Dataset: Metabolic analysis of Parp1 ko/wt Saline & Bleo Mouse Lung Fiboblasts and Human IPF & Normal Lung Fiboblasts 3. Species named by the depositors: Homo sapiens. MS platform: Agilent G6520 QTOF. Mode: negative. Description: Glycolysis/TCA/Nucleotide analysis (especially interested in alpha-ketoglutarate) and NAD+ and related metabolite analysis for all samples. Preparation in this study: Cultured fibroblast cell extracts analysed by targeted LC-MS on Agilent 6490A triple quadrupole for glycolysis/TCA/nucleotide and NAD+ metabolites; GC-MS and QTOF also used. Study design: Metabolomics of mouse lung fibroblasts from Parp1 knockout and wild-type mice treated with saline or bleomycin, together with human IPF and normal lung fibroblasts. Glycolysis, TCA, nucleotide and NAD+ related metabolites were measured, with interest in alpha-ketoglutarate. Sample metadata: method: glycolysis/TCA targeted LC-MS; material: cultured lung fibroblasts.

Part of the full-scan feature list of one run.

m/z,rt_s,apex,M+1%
129.034,881,3.5e3,-
146.045,882,4.1e5,6
315.080,882,6.3e4,11
359.043,882,1.6e4,14
102.055,882,4.8e3,-
128.034,883,4.4e4,-
168.027,883,3.3e4,7
337.062,883,2.6e4,14
528.077,883,5.0e3,27
204.004,884,1.7e4,8
225.986,888,7.2e3,-
645.448,890,1.7e4,41
647.462,893,7.7e3,35
175.037,894,5.1e3,13
160.061,895,8.3e3,-
619.432,896,4.0e3,44
142.998,904,3.6e3,9
242.079,907,1.6e4,9
218.034,907,7.7e3,-
168.041,908,3.0e4,6
445.051,940,1.5e4,16
197.970,940,9.1e3,-
318.986,940,7.8e3,-
213.944,940,3.5e3,-
140.011,941,1.1e5,-
303.012,941,1.3e4,8
288.119,941,7.3e3,-
217.989,941,6.0e3,-
78.959,942,1.4e4,-
281.030,942,1.2e4,9
444.030,942,4.4e3,-
320.091,943,5.7e3,-
274.104,943,5.2e3,-
222.014,943,3.5e3,-
387.116,944,5.0e3,-
203.067,944,3.8e3,-
419.063,956,2.8e4,20
418.066,956,7.5e3,-
436.077,961,4.5e3,-
455.083,961,3.5e3,-
437.073,962,1.7e4,17
645.448,965,5.7e3,-
647.462,969,3.4e3,-
247.040,970,3.9e3,-
386.015,976,4.0e3,25
657.121,981,7.0e3,-
328.057,982,4.5e4,14
637.139,982,3.5e3,-
635.140,983,2.4e4,-
695.077,984,3.7e3,27
306.076,985,5.9e5,13
272.088,985,2.3e4,-
651.114,985,1.8e4,26
673.096,985,8.9e3,32
143.045,985,6.4e3,-
346.029,985,4.8e3,21
288.065,985,3.5e3,-
636.143,986,6.5e3,-
401.989,987,5.5e3,17
344.031,988,3.3e4,14
128.034,988,5.1e3,-
653.113,988,3.6e3,-
248.972,996,1.0e4,-
309.099,1000,5.0e3,20
172.957,1005,4.9e3,-
174.041,1008,1.3e4,-
174.039,1009,1.4e4,-
161.045,1009,4.0e3,-
147.029,1012,1.1e4,8
187.097,1012,4.5e3,-
613.137,1015,1.0e4,31
71.014,1018,7.4e3,-
172.961,1018,4.1e3,-
115.003,1019,3.4e4,6
135.028,1019,6.1e3,8
629.132,1019,4.4e3,-
133.013,1020,1.6e5,6
586.093,1022,1.0e4,-
300.047,1023,5.4e3,10
229.011,1028,4.3e4,6
171.005,1028,1.2e4,6
138.979,1028,4.4e3,-
96.969,1030,9.2e3,-
489.039,1032,4.7e3,17
996.009,1033,7.1e4,21
289.032,1034,2.2e4,-
265.041,1034,1.5e4,-
357.087,1037,6.9e3,16
784.146,1037,4.3e3,-
549.059,1037,3.6e3,16
259.022,1038,1.2e5,7
356.990,1038,1.0e4,10
557.006,1038,4.5e3,-
519.050,1039,1.0e4,16
332.954,1039,6.0e3,10
316.980,1039,4.5e3,-
394.944,1039,3.7e3,-
563.064,1039,3.5e3,-
606.073,1041,7.5e4,20
302.532,1041,5.8e3,-
199.000,1041,3.7e3,-
628.055,1042,7.1e3,25
146.045,1042,5.4e3,-
644.028,1045,1.0e4,27
322.043,1046,3.2e4,-
565.046,1047,6.9e4,17
603.001,1048,1.1e4,21
587.026,1048,7.3e3,20
425.079,1049,9.8e3,17
346.055,1053,1.6e5,13
693.116,1053,9.9e3,30
404.013,1053,5.3e3,-
384.010,1053,4.9e3,-
731.071,1053,3.6e3,-
419.988,1054,7.2e3,-
421.983,1054,3.5e3,-
275.088,1055,1.4e4,14
670.090,1055,6.4e3,29
323.028,1057,7.4e4,10
360.983,1057,4.0e3,-
444.030,1058,7.9e3,16
481.986,1060,4.3e3,20
421.002,1061,5.6e3,-
154.932,1068,4.4e3,-
198.917,1073,4.0e3,-
216.927,1075,9.2e3,-
352.859,1077,4.4e3,-
314.901,1079,4.0e3,-
176.936,1081,9.3e3,-
330.878,1081,8.8e3,-
96.969,1082,9.8e3,-
170.901,1082,4.0e3,-
168.990,1082,3.9e3,-
466.809,1084,3.9e3,-
174.946,1085,2.0e4,-
232.902,1085,1.6e4,-
194.946,1085,1.1e4,-
214.892,1087,4.2e3,-
368.833,1089,5.2e3,-
991.684,1097,4.4e3,-
991.486,1097,4.3e3,-
134.894,1099,9.5e3,-
136.892,1100,3.8e3,-
785.027,1101,3.9e3,30
611.142,1102,9.0e4,26
305.067,1103,1.9e4,29
633.124,1103,1.0e4,25
649.098,1104,3.5e4,26
687.054,1104,1.2e4,23
671.079,1104,6.1e3,29
725.010,1104,4.6e3,29
709.036,1104,4.1e3,42
362.049,1112,7.9e4,13
384.030,1112,3.4e3,18
435.981,1113,6.1e3,13
400.005,1114,1.2e4,16
369.020,1135,8.2e3,18
442.952,1136,3.8e3,-
770.996,1137,5.3e3,-
135.031,1137,3.6e3,-
347.039,1138,2.3e5,11
384.994,1138,4.1e4,13
695.084,1138,1.7e4,26
733.040,1138,1.2e4,29
458.926,1138,7.6e3,-
482.969,1138,3.5e3,19
420.971,1140,7.5e3,14
422.962,1140,4.8e3,-
460.923,1140,4.1e3,-
353.002,1141,3.6e3,-
271.999,1157,4.0e3,-
197.039,1160,1.8e4,-
228.977,1160,5.4e3,-
302.907,1160,3.6e3,-
191.019,1161,1.2e5,7
111.008,1162,5.8e3,14
579.025,1166,5.1e3,17
129.019,1166,4.9e3,-
173.006,1167,5.6e3,-
156.990,1189,5.6e3,-
426.021,1201,2.0e4,13
463.976,1202,6.0e3,15
376.942,1232,5.0e3,12
338.988,1233,9.4e3,8
880.020,1492,1.4e4,-
210.926,1529,3.4e3,15
232.923,1552,5.9e3,-
208.934,1574,6.6e3,-
210.929,1582,3.5e3,-
154.946,1602,1.1e4,-
172.957,1605,2.2e4,-
241.217,1631,4.1e3,-
311.168,1632,7.2e3,21
256.236,1633,3.5e3,-
673.479,1648,5.0e3,-
647.462,1650,4.8e3,41
645.448,1656,5.2e3,-
217.002,1789,3.7e3,-
261.057,1808,3.8e3,-
120.038,1911,1.0e4,-
